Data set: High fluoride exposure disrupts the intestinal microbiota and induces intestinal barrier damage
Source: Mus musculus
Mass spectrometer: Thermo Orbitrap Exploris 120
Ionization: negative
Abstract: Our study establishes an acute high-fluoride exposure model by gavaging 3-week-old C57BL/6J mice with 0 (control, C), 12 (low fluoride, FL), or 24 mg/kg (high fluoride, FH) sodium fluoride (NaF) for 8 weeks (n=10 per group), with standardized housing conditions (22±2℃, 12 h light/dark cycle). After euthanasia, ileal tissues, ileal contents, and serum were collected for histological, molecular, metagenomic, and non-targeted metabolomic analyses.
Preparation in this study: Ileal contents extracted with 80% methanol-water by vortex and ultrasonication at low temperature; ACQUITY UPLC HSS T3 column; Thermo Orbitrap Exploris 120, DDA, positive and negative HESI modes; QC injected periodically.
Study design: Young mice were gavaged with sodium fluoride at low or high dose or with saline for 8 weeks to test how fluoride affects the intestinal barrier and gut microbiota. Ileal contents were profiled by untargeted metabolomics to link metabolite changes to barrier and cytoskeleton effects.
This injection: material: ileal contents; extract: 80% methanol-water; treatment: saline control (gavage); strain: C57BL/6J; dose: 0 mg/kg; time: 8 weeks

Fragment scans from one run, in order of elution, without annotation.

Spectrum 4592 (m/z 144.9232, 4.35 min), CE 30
100.933:100

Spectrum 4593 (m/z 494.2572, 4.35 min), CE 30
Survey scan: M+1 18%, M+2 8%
54.918:4; 297.117:1; 494.255:100

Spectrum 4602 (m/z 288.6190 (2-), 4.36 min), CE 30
80.965:1; 96.960:2; 288.619:100; 479.268:1; 480.277:2

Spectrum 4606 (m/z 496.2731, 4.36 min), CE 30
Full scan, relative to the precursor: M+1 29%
496.081:1; 496.119:1; 496.272:100; 496.465:1

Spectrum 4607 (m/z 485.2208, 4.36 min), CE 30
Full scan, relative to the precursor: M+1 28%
53.911:1; 53.914:4; 96.960:2; 485.217:100

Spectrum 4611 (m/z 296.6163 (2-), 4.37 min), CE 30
96.960:3; 296.616:100; 496.273:3; 497.276:1

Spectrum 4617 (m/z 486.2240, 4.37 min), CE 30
53.914:1; 54.026:4; 61.988:2; 96.960:4; 125.873:1; 486.222:100

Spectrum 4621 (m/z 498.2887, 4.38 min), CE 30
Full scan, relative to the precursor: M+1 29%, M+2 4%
497.273:1; 498.094:1; 498.287:100; 498.441:1; 498.479:1

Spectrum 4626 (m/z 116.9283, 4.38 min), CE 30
73.029:3; 99.926:1; 116.928:100

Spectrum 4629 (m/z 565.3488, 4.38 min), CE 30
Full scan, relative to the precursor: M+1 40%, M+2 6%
464.299:5; 521.322:88; 522.326:6; 565.354:100

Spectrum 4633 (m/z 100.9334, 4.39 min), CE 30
57.035:1; 59.014:1; 73.029:3; 83.931:1; 100.933:100

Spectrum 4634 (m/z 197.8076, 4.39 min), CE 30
160.842:21; 162.839:66; 197.808:100

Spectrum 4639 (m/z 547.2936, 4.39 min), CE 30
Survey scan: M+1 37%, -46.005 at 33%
80.965:1; 173.104:2; 297.118:1; 479.314:1; 501.285:1; 505.363:3; 547.291:100

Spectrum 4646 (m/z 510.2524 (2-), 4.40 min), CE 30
193.035:1; 296.616:3; 297.118:4; 297.616:5; 298.117:2; 463.316:1; 464.317:1; 510.251:100

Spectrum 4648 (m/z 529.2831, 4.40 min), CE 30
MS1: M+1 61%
96.960:2; 297.118:1; 494.310:1; 529.282:100

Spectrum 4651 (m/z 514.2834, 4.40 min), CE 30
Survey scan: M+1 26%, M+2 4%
514.080:1; 514.282:100; 514.443:1; 514.483:1

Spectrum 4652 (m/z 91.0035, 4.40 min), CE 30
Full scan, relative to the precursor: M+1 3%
44.998:100

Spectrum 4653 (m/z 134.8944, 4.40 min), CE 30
134.868:2; 134.894:100; 134.915:1; 134.921:1

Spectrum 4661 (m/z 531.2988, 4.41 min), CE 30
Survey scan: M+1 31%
59.034:4; 531.297:100

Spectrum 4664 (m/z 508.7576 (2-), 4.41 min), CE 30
296.616:100; 297.118:26; 297.617:3

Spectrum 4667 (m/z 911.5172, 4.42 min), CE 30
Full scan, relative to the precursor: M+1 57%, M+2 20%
487.235:100; 488.238:7

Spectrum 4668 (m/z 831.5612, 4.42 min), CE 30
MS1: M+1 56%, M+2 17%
407.278:100; 408.282:6; 423.274:8

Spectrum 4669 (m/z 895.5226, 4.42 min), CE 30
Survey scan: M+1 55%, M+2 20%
487.235:100; 488.238:6

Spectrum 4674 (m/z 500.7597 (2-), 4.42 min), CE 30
288.619:6; 296.616:100; 297.118:25; 297.615:2

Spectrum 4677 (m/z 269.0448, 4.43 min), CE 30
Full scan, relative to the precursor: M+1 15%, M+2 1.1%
268.985:1; 269.044:100; 269.104:1; 269.122:1

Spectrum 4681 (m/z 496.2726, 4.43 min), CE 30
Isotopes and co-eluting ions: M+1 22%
495.324:2; 496.079:1; 496.271:100; 496.464:1

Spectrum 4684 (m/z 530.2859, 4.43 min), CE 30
58.922:4; 59.034:1; 96.960:1; 530.286:100

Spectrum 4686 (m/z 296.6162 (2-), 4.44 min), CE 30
96.960:3; 296.616:100; 496.273:3; 497.275:1

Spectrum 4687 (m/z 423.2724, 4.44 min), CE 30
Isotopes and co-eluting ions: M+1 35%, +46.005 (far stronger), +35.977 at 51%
157.098:1; 209.129:3; 221.129:1; 245.191:1; 359.269:5; 405.264:1; 423.273:100

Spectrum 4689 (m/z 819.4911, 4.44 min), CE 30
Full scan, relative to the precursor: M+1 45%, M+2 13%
407.279:3; 408.282:7; 409.285:8; 410.288:4; 487.235:100; 488.239:5

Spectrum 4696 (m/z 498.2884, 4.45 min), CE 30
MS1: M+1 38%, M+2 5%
96.960:1; 498.286:100

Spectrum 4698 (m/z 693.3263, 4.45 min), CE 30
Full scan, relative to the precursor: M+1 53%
269.045:100; 270.048:3

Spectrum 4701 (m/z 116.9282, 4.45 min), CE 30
73.029:2; 99.926:2; 116.928:100

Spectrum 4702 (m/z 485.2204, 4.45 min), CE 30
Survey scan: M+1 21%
53.914:4; 96.960:3; 485.219:100

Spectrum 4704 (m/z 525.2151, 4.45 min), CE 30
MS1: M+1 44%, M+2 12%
78.959:13; 80.965:5; 96.960:20; 116.928:100; 150.032:4; 152.996:92; 153.999:4; 165.055:34; 171.006:3; 195.065:11; 314.042:20; 328.058:2; 329.066:48; 330.071:3; 437.266:23; 438.269:15; 487.306:2; 490.202:5

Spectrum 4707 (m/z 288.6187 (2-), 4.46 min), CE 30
80.965:1; 96.960:3; 288.619:100; 479.266:1; 480.278:2

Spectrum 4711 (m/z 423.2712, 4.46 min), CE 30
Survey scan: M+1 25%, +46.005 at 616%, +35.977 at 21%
157.098:1; 209.129:2; 221.129:1; 359.269:4; 405.263:6; 423.273:100

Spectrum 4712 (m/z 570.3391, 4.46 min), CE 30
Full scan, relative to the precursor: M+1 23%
180.066:4; 464.296:1; 526.352:1; 532.144:1; 534.142:1; 570.335:100

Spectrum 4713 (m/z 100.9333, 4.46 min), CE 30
73.029:2; 100.933:100

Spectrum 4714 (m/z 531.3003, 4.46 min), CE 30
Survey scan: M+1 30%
59.034:3; 531.294:100

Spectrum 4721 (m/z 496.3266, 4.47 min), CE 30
450.321:100

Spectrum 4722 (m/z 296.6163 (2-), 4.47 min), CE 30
96.960:30; 296.616:57; 298.117:100; 298.617:6; 496.273:10; 497.275:26; 498.279:8

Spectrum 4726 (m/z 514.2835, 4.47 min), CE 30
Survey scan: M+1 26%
514.080:1; 514.283:100; 514.443:1; 514.485:1

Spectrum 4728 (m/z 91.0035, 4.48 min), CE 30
44.998:100

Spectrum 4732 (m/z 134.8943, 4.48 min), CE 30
134.868:2; 134.894:100; 134.922:1

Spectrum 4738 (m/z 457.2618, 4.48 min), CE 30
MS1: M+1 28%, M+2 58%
50.808:4; 160.842:1; 421.259:2; 457.262:100

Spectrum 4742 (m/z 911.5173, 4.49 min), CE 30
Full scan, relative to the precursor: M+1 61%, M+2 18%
487.235:100; 488.239:7

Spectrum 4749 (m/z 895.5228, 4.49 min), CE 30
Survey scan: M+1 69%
471.235:2; 487.235:100; 488.239:22; 489.237:14; 490.239:2

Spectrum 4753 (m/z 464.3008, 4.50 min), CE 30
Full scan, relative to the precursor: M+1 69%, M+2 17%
74.025:4; 96.960:1; 420.311:1; 464.300:100

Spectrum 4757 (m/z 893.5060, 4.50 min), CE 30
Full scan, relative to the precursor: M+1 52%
469.225:16; 487.235:100; 488.239:21; 489.237:11

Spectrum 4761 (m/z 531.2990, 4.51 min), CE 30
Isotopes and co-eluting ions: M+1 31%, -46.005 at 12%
59.034:4; 298.116:1; 531.296:100

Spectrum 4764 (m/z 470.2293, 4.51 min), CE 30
96.960:5; 423.274:29; 424.278:56; 425.280:1; 470.229:100

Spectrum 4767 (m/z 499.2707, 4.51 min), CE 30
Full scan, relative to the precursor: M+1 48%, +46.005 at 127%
80.965:8; 297.118:15; 415.180:3; 455.279:100; 456.281:6; 464.301:7; 469.294:2

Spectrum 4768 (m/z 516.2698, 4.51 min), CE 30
442.301:1; 516.273:100

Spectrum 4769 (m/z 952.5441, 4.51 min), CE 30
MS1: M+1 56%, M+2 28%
487.235:100; 488.239:5

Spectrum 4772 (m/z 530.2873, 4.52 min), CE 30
58.922:4; 59.034:1; 96.960:1; 297.118:22; 298.118:3; 530.286:100

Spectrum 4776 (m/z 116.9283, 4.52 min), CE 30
73.029:1; 99.926:1; 116.928:100

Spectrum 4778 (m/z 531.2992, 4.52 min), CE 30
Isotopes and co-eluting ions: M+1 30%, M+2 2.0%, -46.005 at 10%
59.034:4; 80.965:1; 96.960:3; 464.301:47; 465.304:2; 468.270:1; 486.284:5; 487.305:2; 531.298:100

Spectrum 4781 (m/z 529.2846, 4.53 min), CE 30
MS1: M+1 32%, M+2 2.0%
96.960:1; 297.118:4; 529.282:100

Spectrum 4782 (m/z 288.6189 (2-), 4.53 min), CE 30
80.965:1; 96.960:2; 288.619:100; 480.277:2; 481.285:1

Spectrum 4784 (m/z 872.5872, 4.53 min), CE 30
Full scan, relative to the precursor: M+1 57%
464.300:100; 465.304:8

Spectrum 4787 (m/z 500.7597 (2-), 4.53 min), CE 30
296.616:100; 297.118:24; 297.616:2; 464.301:3

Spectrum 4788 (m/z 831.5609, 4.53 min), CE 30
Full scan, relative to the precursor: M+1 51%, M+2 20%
407.279:7; 421.259:2; 422.262:3; 423.273:100; 424.277:5

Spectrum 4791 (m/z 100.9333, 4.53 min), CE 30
73.029:1; 100.933:100

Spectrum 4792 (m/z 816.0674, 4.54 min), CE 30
407.278:100; 408.282:17

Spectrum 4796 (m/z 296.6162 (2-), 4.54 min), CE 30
96.960:3; 296.616:100; 496.272:3; 497.278:1

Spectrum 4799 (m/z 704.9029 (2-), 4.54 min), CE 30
295.609:2; 296.616:100; 297.118:22; 297.616:3

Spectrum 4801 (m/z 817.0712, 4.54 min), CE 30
407.279:95; 408.282:100; 409.285:11

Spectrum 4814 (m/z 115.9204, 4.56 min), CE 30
99.926:5; 115.920:100

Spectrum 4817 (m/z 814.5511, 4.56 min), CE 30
405.263:7; 406.267:4; 407.278:100

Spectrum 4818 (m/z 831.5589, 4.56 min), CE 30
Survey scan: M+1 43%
407.279:50; 408.283:11; 409.286:4; 421.259:15; 422.262:21; 423.273:100; 424.277:5

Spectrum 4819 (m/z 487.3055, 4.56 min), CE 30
96.960:15; 487.300:100

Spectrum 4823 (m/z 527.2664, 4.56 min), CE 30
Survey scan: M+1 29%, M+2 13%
80.965:2; 96.960:3; 116.928:1; 117.929:1; 118.927:1; 527.267:100

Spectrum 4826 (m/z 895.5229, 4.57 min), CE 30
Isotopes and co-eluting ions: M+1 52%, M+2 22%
487.233:100; 487.306:13; 488.237:5
